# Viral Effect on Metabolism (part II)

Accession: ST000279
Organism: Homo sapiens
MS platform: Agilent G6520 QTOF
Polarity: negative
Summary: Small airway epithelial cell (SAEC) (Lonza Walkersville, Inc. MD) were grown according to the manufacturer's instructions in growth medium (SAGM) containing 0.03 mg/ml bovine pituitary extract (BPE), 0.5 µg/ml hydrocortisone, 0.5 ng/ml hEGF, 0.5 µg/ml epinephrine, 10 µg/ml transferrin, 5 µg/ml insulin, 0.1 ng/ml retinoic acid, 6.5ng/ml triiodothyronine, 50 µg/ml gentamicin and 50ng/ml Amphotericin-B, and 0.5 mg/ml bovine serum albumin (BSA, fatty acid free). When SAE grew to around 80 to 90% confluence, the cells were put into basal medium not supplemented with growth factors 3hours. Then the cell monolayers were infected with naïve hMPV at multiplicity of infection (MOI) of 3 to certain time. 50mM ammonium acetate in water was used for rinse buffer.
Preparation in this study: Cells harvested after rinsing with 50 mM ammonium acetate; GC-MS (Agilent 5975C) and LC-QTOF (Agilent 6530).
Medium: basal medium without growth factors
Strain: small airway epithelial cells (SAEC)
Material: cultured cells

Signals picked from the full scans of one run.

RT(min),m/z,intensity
0.37,1040.039,1.5e4
0.37,137.027,1.8e3
0.44,274.053,2.2e3
0.57,230.990,2.4e3
0.72,230.987,2.8e3
0.92,263.040,1.9e3
1.04,230.989,2.7e3
1.12,235.181,1.9e3
1.16,339.033,2.2e3
1.29,325.021,2.1e3
1.47,180.991,2.3e3
1.62,157.123,8.0e3
1.62,242.176,7.7e3
1.64,336.327,2.6e4
1.64,59.014,8.6e3
1.64,366.337,3.7e3
1.69,285.115,1.0e4
1.69,171.149,2.1e3
1.69,253.090,2.0e3
1.69,143.117,1.8e3
1.72,755.491,3.5e3
1.72,783.473,2.3e3
1.72,592.360,2.2e3
1.74,459.329,3.5e3
1.74,473.309,3.1e3
1.74,414.274,2.9e3
1.74,122.976,2.8e3
1.74,275.120,2.7e3
1.74,365.127,2.4e3
1.74,564.369,2.3e3
1.74,361.209,2.0e3
1.79,253.022,6.2e3
1.79,253.217,4.1e3
1.79,325.020,3.6e3
1.79,281.249,2.9e3
1.79,351.095,2.7e3
1.79,635.359,2.4e3
1.79,388.132,2.3e3
1.79,517.286,2.0e3
1.79,334.145,2.0e3
1.79,339.033,2.0e3
1.81,202.054,3.9e3
1.81,174.059,3.0e3
1.81,61.989,2.4e3
1.81,472.254,2.3e3
1.81,130.993,1.8e3
1.82,416.269,7.9e3
1.82,275.220,4.4e3
1.82,121.030,4.1e3
1.82,165.020,3.8e3
1.82,447.274,3.6e3
1.82,470.255,3.4e3
1.82,663.344,3.1e3
1.82,461.287,3.1e3
1.82,515.290,2.7e3
1.82,232.925,2.2e3
1.82,255.027,1.9e3
1.84,408.280,2.7e3
1.84,513.292,2.2e3
1.84,230.989,1.9e3
1.86,122.967,5.1e3
1.86,138.942,2.6e3
1.86,204.913,2.6e3
1.86,280.983,2.2e3
1.89,449.289,3.0e3
1.89,514.299,2.2e3
1.89,665.333,2.1e3
1.91,459.310,5.2e3
1.91,637.350,1.8e3
1.92,407.279,9.1e3
1.92,581.368,8.6e3
1.92,476.332,2.8e3
1.92,599.377,2.1e3
1.92,503.280,2.0e3
1.94,433.295,2.0e4
1.94,487.283,4.4e3
1.94,591.335,4.1e3
1.94,609.350,4.0e3
1.94,473.284,3.3e3
1.94,463.298,2.6e3
1.94,365.228,2.3e3
1.94,253.029,2.1e3
1.94,583.344,2.1e3
1.96,390.254,4.6e3
1.96,571.496,2.5e3
1.97,627.556,3.0e3
1.97,402.312,2.2e3
1.97,243.179,1.8e3
1.97,347.212,1.8e3
1.99,599.526,4.9e3
1.99,623.571,2.1e3
2.01,157.123,1.2e4
2.01,396.348,7.1e3
2.02,366.337,1.7e4
2.02,59.014,1.1e4
2.02,426.358,1.1e4
2.02,242.176,1.0e4
2.02,563.552,6.2e3
2.02,591.582,3.0e3
2.02,535.519,3.0e3
2.02,364.357,2.9e3
2.04,334.311,3.0e3
2.06,336.327,1.8e5
2.06,253.091,4.6e3
2.06,245.044,2.4e3
2.07,308.296,8.8e3
2.07,367.341,4.4e3
2.09,514.965,2.1e3
2.12,205.159,3.4e3
2.12,498.960,2.6e3
2.12,512.971,2.6e3
2.12,223.134,2.4e3
2.12,479.008,1.9e3
2.14,496.970,1.9e3
2.17,123.012,6.5e3
2.19,269.043,3.1e3
2.19,283.082,2.7e3
2.19,204.913,2.6e3
2.19,241.072,1.8e3
2.21,175.043,1.3e5
2.21,233.045,1.4e4
2.21,136.936,8.7e3
2.21,177.042,6.0e3
2.21,116.961,5.7e3
2.21,253.021,4.4e3
2.21,255.027,4.0e3
2.21,249.024,3.2e3
2.21,255.088,3.0e3
2.21,155.947,2.9e3
2.21,215.036,2.6e3
2.21,350.306,2.3e3
2.21,98.952,1.9e3
2.22,247.057,8.4e3
2.22,285.046,5.5e3
2.22,194.940,4.2e3
2.22,351.093,2.1e3
2.22,60.993,2.1e3
2.22,291.101,1.8e3
2.26,186.973,8.5e3
2.26,173.957,4.4e3
2.26,500.948,2.2e3
2.26,261.064,1.9e3
2.27,172.957,3.5e4
2.27,174.956,3.1e3
2.27,202.053,1.9e3
2.29,154.947,2.8e4
2.29,247.053,6.1e3
2.32,337.235,2.2e3
2.34,168.964,4.1e3
2.34,233.001,2.8e3
2.36,705.991,7.2e3
2.37,256.236,1.3e4
2.37,253.217,6.6e3
2.37,232.923,4.2e3
2.37,727.994,1.8e3
2.39,955.971,1.7e4
2.39,241.217,5.4e3
2.39,882.996,4.7e3
2.39,1034.991,3.2e3
2.39,176.983,2.2e3
2.41,966.997,9.8e4
2.41,325.184,4.7e3
2.41,311.168,4.3e3
2.41,292.891,3.9e3
2.41,867.002,3.3e3
2.41,168.966,2.6e3
2.41,183.007,2.3e3
2.41,312.987,1.9e3
2.41,352.856,1.9e3
2.41,129.091,1.8e3
2.42,119.036,1.8e5
2.42,982.991,1.1e5
2.42,255.233,7.9e4
2.42,966.000,5.2e4
2.42,283.264,5.0e4
2.42,940.001,2.7e4
2.42,125.007,2.0e4
2.42,996.011,1.7e4
2.42,227.201,7.0e3
2.42,281.248,6.9e3
2.42,1015.983,6.1e3
2.42,143.107,5.2e3
2.42,715.973,4.5e3
2.42,137.027,4.3e3
2.42,269.247,3.0e3
2.42,115.076,3.0e3
2.42,339.200,2.6e3
2.42,297.152,2.2e3
2.42,866.006,2.2e3
2.42,112.986,2.1e3
2.42,257.238,1.9e3
2.42,231.015,1.9e3
2.44,116.928,1.1e4
2.44,61.989,1.8e3
2.44,279.232,1.8e3
2.46,235.181,2.3e4
2.46,236.176,6.4e3
2.46,283.084,5.7e3
2.46,241.073,3.0e3
2.46,167.043,2.6e3
2.46,393.097,2.2e3
2.47,233.154,2.0e4
2.47,894.944,7.4e3
2.47,357.120,3.7e3
2.47,944.941,3.6e3
2.49,794.950,7.2e3
2.49,844.946,7.0e3
2.49,433.294,2.6e3
2.51,744.952,4.9e3
2.51,194.905,4.0e3
2.51,407.278,2.1e3
2.51,430.975,1.8e3
2.52,694.955,4.1e3
2.52,409.090,2.2e3
2.56,594.962,2.8e3
2.57,644.958,3.4e3
2.66,158.057,3.5e3
2.66,544.964,2.8e3
2.66,444.972,2.2e3
2.67,380.974,2.5e3
2.67,430.973,2.4e3
2.69,255.088,5.4e3
2.69,375.131,3.2e3
2.69,411.107,2.6e3
2.69,480.968,2.0e3
2.71,794.949,3.4e3
2.72,744.953,2.5e3
2.72,253.018,1.8e3
2.76,208.071,9.2e3
2.76,263.042,1.9e3
2.77,694.955,2.4e3
2.77,394.975,2.3e3
2.84,207.069,5.7e4
2.86,280.984,3.7e3
2.86,286.102,2.1e3
2.89,330.979,3.5e3
2.91,285.100,1.1e4
2.97,230.987,4.0e3
2.97,253.074,2.4e3
2.97,261.058,1.9e3
3.02,421.225,1.2e4
3.04,494.968,2.2e3
3.16,293.179,5.1e3
3.17,248.973,2.1e4
3.17,271.084,2.4e3
3.27,339.199,3.8e3
3.27,180.990,3.3e3
3.29,265.147,1.3e4
3.31,250.145,2.2e3
3.32,325.183,8.6e3
3.32,283.068,4.0e3
3.39,211.065,1.8e3
3.42,311.168,7.5e3
3.47,247.045,1.7e4
3.51,101.024,2.1e3
3.52,429.123,3.8e3
3.56,245.043,3.3e4
3.56,297.153,2.5e3
3.56,391.016,1.9e3
3.57,286.103,2.2e3
3.61,311.295,4.1e3
3.61,341.108,2.1e3
3.66,134.047,2.1e4
3.67,427.125,7.9e3
3.67,426.129,2.2e3
3.69,248.049,2.3e3
3.71,322.166,1.8e3
3.72,428.129,2.4e3
3.76,209.067,9.0e3
3.76,313.039,2.2e3
3.81,283.264,2.2e5
3.81,379.251,2.8e3
3.82,365.265,2.1e3
3.86,251.095,4.9e3
3.86,130.993,3.6e3
3.86,89.025,2.1e3
3.89,263.045,2.1e3
3.92,269.248,6.4e3
3.94,341.107,2.4e3
4.02,241.073,3.2e4
4.04,255.233,1.6e5
4.06,351.222,2.3e3
4.09,263.051,2.2e3
4.19,241.216,5.4e3
4.22,248.972,2.4e4
4.22,301.217,2.3e3
4.22,263.046,1.8e3
4.31,225.080,2.3e3
4.37,227.201,1.3e4
4.37,116.072,1.9e3
4.47,177.042,5.0e3
4.49,313.217,1.2e4
4.51,325.022,2.1e3
4.66,301.216,4.9e3
4.69,303.232,6.8e3
4.79,299.201,1.7e4
4.81,199.170,1.2e4
4.81,263.043,2.0e3
4.82,982.992,7.0e4
4.82,1033.988,2.0e4
4.82,1040.037,8.2e3
4.82,1176.235,7.7e3
4.82,957.968,3.9e3
4.82,997.011,2.8e3
4.82,882.996,2.5e3
4.82,956.975,2.5e3
4.82,337.235,2.3e3
4.82,261.057,2.1e3
4.82,311.177,2.0e3
4.87,230.987,2.9e3
4.94,233.002,2.0e3
5.07,249.025,6.0e3
5.11,253.073,2.4e3
5.14,293.176,2.9e3
5.21,237.084,3.0e3
5.21,253.020,2.3e3
5.29,253.075,2.1e3
5.34,171.139,4.2e3
5.34,325.020,2.7e3
5.41,263.043,2.0e3
5.47,230.989,3.5e3
5.54,138.019,1.9e3
5.59,249.026,6.1e3
5.71,157.123,7.9e3
5.77,225.080,1.9e3
5.79,230.991,2.9e3
5.82,271.084,2.6e3
5.86,208.934,2.1e3
5.87,209.072,3.5e3
5.94,253.070,2.0e3
5.96,274.052,2.3e3
5.96,211.065,1.9e3
6.06,143.107,8.1e3
6.06,193.054,7.6e3
6.17,175.043,9.4e4
6.21,209.069,3.1e3
6.22,339.033,2.4e3
6.26,325.017,2.4e3
6.26,225.081,2.0e3
6.27,285.044,3.4e3
6.44,129.092,2.2e3
6.47,61.989,3.1e3
6.49,286.102,2.0e3
6.62,215.036,1.8e3
6.64,233.045,7.9e3
6.81,115.076,4.6e3
6.86,230.989,3.2e3
6.89,241.217,2.3e3
6.99,176.045,1.2e4
6.99,249.025,5.6e3
7.07,255.027,2.3e3
7.07,274.054,1.9e3
7.14,242.176,1.5e4
7.32,263.043,1.9e3
7.49,391.283,2.1e3
7.52,228.161,2.5e3
7.66,121.030,3.5e3
7.92,241.217,2.2e3
7.92,275.105,1.9e3
7.99,180.991,2.8e3
8.02,325.020,2.7e3
8.09,230.987,3.3e3
8.19,217.075,2.3e3
8.31,253.071,2.3e3
8.39,249.031,5.4e3
8.42,217.073,2.4e3
8.61,280.984,3.2e3
8.66,274.053,2.6e3
8.67,261.056,2.1e3
8.69,247.047,1.2e4
8.71,249.029,6.5e3
8.71,325.020,3.1e3
8.74,233.001,2.6e3
8.76,339.032,2.5e3
8.76,345.089,1.8e3
8.77,248.046,1.8e3
8.84,139.999,6.8e3
9.09,280.984,2.6e3
9.16,225.079,1.8e3
9.29,230.988,3.3e3
9.32,285.044,2.6e3
9.56,249.028,6.0e3
9.74,237.091,8.0e3
9.84,249.030,4.9e3
9.87,437.087,4.7e3
9.96,249.027,5.1e3
9.99,271.083,2.0e3
10.16,249.031,4.8e3
10.24,284.267,2.4e3
10.29,230.987,2.8e3
10.42,163.025,2.4e3
10.54,271.083,1.9e3
10.77,180.991,1.9e3
10.80,255.027,2.8e3
10.84,134.973,1.9e3
10.92,98.952,2.0e3
10.94,156.953,2.1e3
10.97,257.046,2.1e3
10.97,269.043,2.0e3
11.07,194.939,2.3e3
